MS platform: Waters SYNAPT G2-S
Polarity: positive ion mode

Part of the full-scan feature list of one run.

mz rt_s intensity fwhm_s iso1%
209.0113 23 3.7e2 48 -
515.5286 26 5.2e2 48 -
551.6199 31 3.7e2 20 -
223.2151 31 3.0e2 43 -
125.0832 31 1.9e2 33 -
414.2675 31 1.5e2 28 -
388.3924 34 7.0e2 28 -
238.1784 34 2.8e2 45 -
763.2268 38 4.0e2 40 -
215.1251 38 2.7e2 32 -
220.1700 38 2.1e2 35 -
305.1557 43 5.9e2 48 -
837.2120 43 3.6e2 23 -
144.9284 43 2.9e2 32 -
391.3399 43 2.6e2 43 -
358.0436 43 2.5e2 28 -
722.4969 46 6.9e2 25 -
209.1642 46 6.4e2 28 -
838.2357 46 4.7e2 40 -
409.2703 46 4.0e2 21 -
509.3574 46 3.7e2 32 -
358.0670 46 3.3e2 48 -
324.3246 46 3.2e2 45 -
505.1028 46 3.1e2 25 -
119.0877 46 2.7e2 16 -
225.1614 46 2.7e2 32 -
320.7153 46 2.6e2 25 -
198.1856 46 2.2e2 40 -
297.0454 51 8.9e2 65 -
538.1660 51 5.9e2 28 -
439.1931 51 2.8e2 35 -
405.2246 51 2.4e2 28 -
291.9957 54 3.7e2 28 -
763.1962 54 3.2e2 48 -
577.1261 54 2.6e2 28 -
280.0946 59 4.5e2 28 -
519.1365 59 3.6e2 52 -
191.0562 59 3.1e2 15 -
371.1010 59 3.0e2 28 -
489.0530 59 2.8e2 40 -
